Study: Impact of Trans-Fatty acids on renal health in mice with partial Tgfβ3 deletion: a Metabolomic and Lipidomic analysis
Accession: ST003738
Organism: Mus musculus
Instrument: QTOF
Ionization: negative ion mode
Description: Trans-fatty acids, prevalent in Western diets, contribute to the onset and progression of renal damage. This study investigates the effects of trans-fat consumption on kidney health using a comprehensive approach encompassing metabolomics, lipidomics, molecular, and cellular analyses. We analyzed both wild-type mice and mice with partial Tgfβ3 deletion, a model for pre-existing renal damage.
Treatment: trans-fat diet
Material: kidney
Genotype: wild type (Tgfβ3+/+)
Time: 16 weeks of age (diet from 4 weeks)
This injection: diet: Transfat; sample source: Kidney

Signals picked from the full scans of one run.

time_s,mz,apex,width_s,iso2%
859,860.579,5.9e3,35,-
860,876.576,2.7e4,31,-
861,690.508,4.2e3,13,-
864,740.525,1.2e5,20,10
869,778.563,3.6e5,28,9
869,846.548,1.5e4,30,-
870,718.538,5.7e3,44,14
870,924.493,3.8e3,35,-
871,832.511,3.5e4,26,13
871,909.446,9.8e3,24,-
872,764.527,5.9e5,25,10
872,910.451,1.3e4,25,28
872,900.498,7.4e3,27,24
873,978.440,3.9e3,30,-
877,808.513,4.7e4,31,-
881,810.522,6.5e3,29,-
882,784.512,5.2e3,50,17
882,815.504,4.1e3,17,-
883,828.577,1.4e5,31,-
883,747.519,9.3e4,19,-
883,909.549,1.5e4,17,21
883,896.562,7.0e3,36,-
884,746.514,6.4e4,14,-
885,791.541,4.8e3,19,-
885,814.500,3.9e3,16,-
886,762.565,1.3e4,36,-
886,920.562,8.1e3,36,-
887,852.578,1.6e5,32,-
887,861.551,1.7e4,17,17
887,869.554,8.4e3,27,-
887,752.523,5.5e3,13,21
889,921.565,5.0e3,29,-
890,834.551,3.7e3,16,-
891,790.520,7.0e3,18,-
892,953.535,8.2e3,20,-
893,885.552,2.6e5,18,12
893,791.506,3.8e3,7,-
894,722.514,1.3e5,15,-
896,888.557,7.7e3,21,-
897,716.523,2.1e4,18,-
897,698.513,1.2e4,28,-
898,810.556,1.0e4,30,-
901,904.567,1.1e4,29,-
901,760.513,5.2e3,32,-
902,836.583,2.3e5,26,-
903,699.516,5.1e3,28,15
904,801.612,5.8e3,23,-
906,804.578,3.3e5,28,10
906,872.563,1.5e4,30,17
907,923.630,4.0e3,11,-
907,982.520,3.9e3,35,-
908,940.548,3.9e3,31,27
913,917.451,4.0e3,23,-
914,812.580,4.1e4,27,-
915,841.519,6.6e3,22,-
915,610.542,4.2e3,11,-
915,908.504,3.7e3,25,-
916,918.457,5.5e3,24,-
917,789.584,9.3e3,33,-
918,772.530,2.2e5,21,12
919,860.580,1.4e4,22,-
920,840.516,1.2e4,22,-
922,788.580,1.9e4,32,-
924,817.519,4.5e3,24,-
927,790.540,7.0e4,20,-
927,858.525,5.4e3,22,-
928,786.529,2.0e4,37,-
928,724.528,1.4e4,21,15
928,816.516,9.7e3,20,-
928,894.459,5.4e3,23,32
929,748.530,1.5e5,21,-
930,810.530,1.5e5,36,12
930,862.597,5.1e4,30,-
931,878.591,3.3e4,28,-
931,887.564,2.4e4,18,15
931,832.510,8.8e3,45,-
932,742.540,8.5e4,15,11
933,165.041,4.8e3,196,-
935,224.029,7.6e3,245,-
935,896.495,3.9e3,21,-
936,897.488,4.3e3,18,-
937,766.543,8.2e5,18,10
937,834.527,5.5e4,22,-
937,91.022,6.1e3,230,-
938,912.467,2.2e4,18,27
938,911.462,1.6e4,19,-
938,239.060,1.0e4,307,-
938,225.026,4.8e3,208,-
939,902.513,1.1e4,20,-
939,980.455,5.7e3,24,37
940,988.692,4.0e3,15,22
943,223.028,3.5e4,291,-
947,808.604,5.7e3,59,-
948,764.581,2.2e4,38,-
949,833.599,3.9e3,38,-
949,813.575,3.9e3,22,-
950,830.593,1.5e5,37,-
951,854.593,1.3e5,30,-
951,898.578,8.5e3,39,-
951,922.578,7.6e3,32,-
951,911.564,6.9e3,20,-
952,765.584,9.2e3,39,-
954,899.581,4.7e3,39,-
955,832.597,1.7e4,39,-
957,814.592,5.9e3,74,-
958,700.529,3.3e4,20,-
962,976.131,6.3e3,109,77
963,702.539,5.3e3,25,-
966,838.598,8.7e4,27,13
966,816.654,4.0e3,12,21
967,886.606,5.5e3,18,-
967,862.656,4.5e3,9,-
968,906.583,6.0e3,30,18
972,1005.052,3.8e3,11,-
975,753.474,5.2e3,18,15
977,803.628,2.4e4,20,-
977,772.398,7.0e3,23,-
979,782.426,4.9e3,19,-
981,807.594,1.1e4,30,-
982,920.472,5.0e3,19,-
982,813.548,4.3e3,45,-
984,774.546,1.9e5,15,-
984,790.597,7.0e4,40,-
984,842.532,1.2e4,16,-
984,858.593,5.4e3,46,-
984,910.518,4.0e3,18,-
985,792.558,4.1e4,14,14
985,806.591,2.5e4,32,-
986,919.467,4.0e3,17,-
986,860.544,3.8e3,16,-
988,878.603,5.2e4,15,-
991,856.606,2.2e4,39,-
993,836.548,1.8e4,39,-
994,895.468,4.2e3,16,-
995,726.544,2.5e4,25,-
995,818.532,1.3e4,16,-
995,896.473,5.6e3,17,34
996,750.546,1.9e5,15,10
996,886.520,3.9e3,16,-
997,837.551,8.9e3,39,-
998,744.555,1.9e4,17,14
999,880.607,2.5e4,33,18
1004,728.554,3.9e3,29,-
1005,753.558,4.4e3,30,-
1006,841.615,4.3e3,71,-
1009,753.490,4.0e3,21,-
1010,798.414,9.6e3,24,-
1011,794.569,1.1e4,19,18
1012,779.489,6.8e3,21,15
1012,800.413,4.6e3,24,-
1013,788.385,5.4e3,26,69
1014,808.442,7.7e3,22,-
1016,789.548,1.1e4,46,-
1017,864.612,2.5e4,41,-
1017,799.416,5.0e3,25,-
1017,638.573,3.8e3,13,-
1019,832.608,7.6e4,36,-
1019,788.545,2.5e4,47,-
1022,829.645,4.1e4,29,15
1022,833.611,3.4e4,37,7
1022,900.593,5.8e3,39,-
1027,904.617,4.9e3,23,35
1028,816.611,4.2e3,54,-
1030,849.669,4.5e3,29,-
1034,1016.724,1.3e4,12,21
1036,828.656,6.4e3,12,-
1037,774.414,1.0e4,18,44
1037,764.385,6.9e3,19,64
1038,755.489,7.5e3,15,-
1039,784.442,6.5e3,17,14
1040,776.560,5.0e4,17,-
1041,844.547,4.4e3,17,-
1042,892.619,2.3e4,16,20
1051,855.660,2.0e4,40,-
1053,763.505,7.6e3,13,16
1054,664.589,2.6e4,12,11
1056,856.662,1.1e4,39,-
1057,728.559,1.2e4,17,18
1057,373.954,6.4e3,29,45
1060,888.623,1.7e4,16,22
1060,858.623,5.3e3,42,21
1065,790.401,1.1e4,18,69
1067,800.429,1.7e4,21,42
1067,778.573,1.2e4,19,-
1067,786.450,4.2e3,21,48
1068,781.505,1.0e4,21,16
1068,755.505,6.1e3,19,13
1069,796.479,5.0e3,20,-
1070,810.456,1.4e4,21,-
1071,834.458,1.4e4,14,17
1071,690.604,1.3e4,22,13
1071,779.504,6.8e3,15,-
1071,815.404,3.8e3,17,-
1072,824.429,1.6e4,15,44
1072,805.505,9.6e3,14,-
1072,820.479,6.3e3,13,-
1072,816.399,5.6e3,18,22
1074,814.400,7.2e3,18,-
1074,854.672,4.0e3,16,-
1077,792.610,4.7e3,48,-
1077,1052.149,3.9e3,172,-
1078,843.659,5.8e3,26,-
1080,1051.151,4.4e3,171,-
1083,899.646,7.2e3,29,20
1084,831.661,9.0e4,26,13
1086,866.623,4.4e3,120,-
1087,1018.739,4.7e3,14,-
1089,1050.150,4.8e3,184,-
1093,906.634,2.5e4,15,22
1094,309.963,1.1e4,471,-
1098,678.604,5.1e3,12,-
1105,826.444,4.9e3,14,49
1107,765.521,7.0e3,12,19
1108,666.604,2.7e4,12,12
1118,890.639,9.9e3,16,25
1122,856.686,8.4e3,12,-
1125,857.676,6.4e4,56,-
1127,264.966,5.7e3,472,-
1127,802.445,5.0e3,13,40
1132,925.662,5.6e3,61,-
1134,458.002,1.0e4,289,-
1140,606.039,4.6e3,278,-
1142,692.620,4.4e4,11,11
1142,781.508,4.8e3,13,-
1143,791.537,1.1e4,12,14
1144,845.675,1.4e4,43,-
1150,680.620,6.7e3,11,14
1154,532.020,6.3e3,286,-
1157,385.981,5.4e3,289,-
1157,355.029,4.1e3,229,-
1158,383.982,3.7e4,291,-
1159,447.975,3.8e3,260,-
1167,254.937,4.6e3,284,-
1169,373.954,1.1e4,276,44
1173,338.984,8.2e3,336,-
1174,384.983,9.7e3,291,-
1179,804.461,3.7e3,11,42
1187,859.691,5.0e4,39,14
1187,927.677,5.1e3,46,-
1190,694.636,4.0e4,10,12
1190,793.552,9.4e3,11,17
1190,783.523,4.4e3,11,52
1203,299.935,4.3e3,288,-
1205,459.003,3.9e3,286,-
1210,328.956,4.9e3,275,-
1215,281.008,4.0e3,142,-
1236,370.003,3.7e3,289,-
1253,220.976,5.5e3,496,-
1264,294.994,6.5e3,334,-
1295,100.933,2.0e4,827,-
1304,235.943,7.5e3,396,-
1348,194.989,5.0e3,101,-
1357,336.863,4.3e3,80,-
1360,381.984,4.8e3,285,-
1362,307.856,1.4e4,711,-
1365,235.942,6.6e3,5,-
1366,330.980,4.4e4,121,-
1366,644.959,1.6e4,109,-
1366,544.966,7.4e3,117,-
1367,380.977,4.4e4,109,-
1367,430.973,3.9e4,115,-
1367,480.970,3.5e4,106,-
1368,530.967,3.2e4,109,-
1369,580.964,2.5e4,116,-
1369,594.963,1.2e4,117,-
1369,494.969,4.7e3,94,-
1370,694.956,1.9e4,124,-
1370,630.960,1.8e4,150,-
1370,331.983,3.8e3,83,-
1371,156.996,1.5e4,167,-
1371,172.991,4.2e3,169,-
1385,680.957,1.3e4,325,-
1394,744.952,1.6e4,334,-
1395,336.864,4.0e3,32,-
1413,180.974,4.2e3,6,-
1430,180.974,4.1e3,14,-
1458,180.974,4.6e3,9,-
1495,180.974,4.4e3,11,-
1501,57.951,3.7e3,716,-
1502,336.863,3.8e3,85,-
1514,180.974,4.6e3,12,-
1557,844.946,1.1e4,551,-
1559,235.928,1.3e4,797,-
1573,373.954,3.8e3,16,-
1609,242.943,4.1e3,729,-
1610,101.942,3.2e4,800,-
1610,90.905,3.7e3,603,-
1611,91.912,1.7e4,525,-
1612,249.978,7.4e3,783,-
1612,126.881,6.9e3,752,-
1612,135.902,5.9e3,518,-
1613,204.981,5.9e3,785,-
1615,93.909,6.9e3,492,-
1617,127.870,1.7e4,490,-
1623,125.873,2.4e4,496,-
1724,132.868,3.9e3,397,-
1725,420.842,5.7e3,733,-
1768,174.878,4.9e3,704,-
1774,294.994,5.6e3,296,-
1777,117.001,5.6e3,776,-
1792,375.951,4.4e3,277,-
1811,385.981,4.0e3,300,-
1834,338.984,6.4e3,302,-
1834,406.861,4.6e3,710,-
1838,352.855,1.3e4,719,-
1838,328.956,3.8e3,279,-
1843,532.020,4.4e3,301,-
1846,384.983,6.9e3,298,-
1848,458.001,7.0e3,296,-
1854,383.982,2.6e4,301,-
1855,254.936,3.8e3,301,-
1865,160.990,7.1e3,776,-
1869,373.953,9.4e3,286,-
1873,338.873,1.1e4,731,-
1875,262.859,6.2e3,708,-
1878,263.866,4.2e3,693,-
1879,145.932,2.6e4,793,-
1885,92.920,7.5e3,712,-
1887,173.871,7.7e3,699,-
1895,217.861,9.9e3,702,-
1897,136.984,7.2e3,330,-
1898,218.869,6.6e3,713,-
1898,129.881,6.1e3,694,-
1906,128.877,5.1e3,727,-
1908,180.974,8.5e3,380,-
1910,131.951,4.6e3,739,-
1927,248.963,3.8e3,55,-
1938,394.893,6.1e3,117,-
1940,966.001,8.7e4,1210,-
1940,192.929,6.9e3,44,-
1940,805.985,4.3e3,793,-
1940,396.892,3.9e3,39,-
1944,326.903,5.8e3,605,-
1945,967.002,1.6e4,1227,-
1945,328.903,3.9e3,38,-
1947,102.975,5.0e3,583,-
1950,474.834,3.8e3,39,-
1953,340.857,7.9e3,32,-
1953,147.941,4.3e3,77,-
1955,336.859,1.4e4,16,-
1955,144.943,5.4e3,50,-
1955,472.833,5.1e3,36,-
1955,202.939,4.1e3,43,-
1955,188.937,4.0e3,10,-
1956,258.916,5.2e3,154,-
1957,190.929,5.6e4,378,-
1958,101.949,1.4e4,16,-
1958,1035.992,9.8e3,787,-
1961,121.029,1.6e4,8,-
1961,292.983,6.2e3,62,-
1961,92.027,5.6e3,8,-
1961,159.894,5.5e3,93,-
1961,342.980,5.3e3,57,-
1961,242.986,5.0e3,67,-
1961,197.061,4.8e3,8,-
1961,392.976,4.6e3,66,-
1961,317.082,4.0e3,8,-
1961,442.973,3.9e3,68,-
1962,289.087,1.5e4,9,-
1962,466.036,4.5e3,9,-
1963,174.956,6.5e4,12,-
1963,130.966,3.5e4,10,-
1963,320.886,2.5e4,16,-
1963,304.913,1.9e4,6,-
1963,213.056,1.5e4,8,-
1963,93.035,6.7e3,9,-
1963,288.936,5.9e3,6,-
1963,319.890,5.0e3,13,-
1963,390.005,4.2e3,8,-
1964,180.974,7.7e3,7,-
1964,136.984,6.6e3,13,-
1964,409.108,4.8e3,9,-
1965,347.093,7.1e3,9,-
1966,217.861,7.2e3,13,-
1966,173.871,5.5e3,14,-
1968,127.870,1.4e4,10,-
1968,352.854,1.0e4,12,-
1968,307.856,9.8e3,15,-
1968,96.960,6.2e3,15,-
1968,218.868,4.7e3,13,-
1968,129.880,4.1e3,11,-
1969,125.873,2.1e4,9,-
1969,383.982,9.4e3,9,17
1969,126.881,6.3e3,15,-
1969,128.878,4.7e3,14,-
1969,262.859,4.1e3,13,-
1969,420.841,3.9e3,13,-
1969,373.953,3.7e3,7,49
1970,338.871,9.1e3,10,-
1971,144.992,4.9e3,20,-
1972,112.986,1.3e4,827,-
1982,104.929,1.1e4,44,-
1982,340.857,6.3e3,42,-
1984,328.903,3.7e3,36,-
1991,342.855,4.2e3,39,-
1992,102.934,2.6e4,44,-
1993,544.966,6.8e3,55,-
1997,1033.990,3.5e5,770,-
1998,156.895,5.5e3,91,-
1999,162.893,8.9e3,40,-
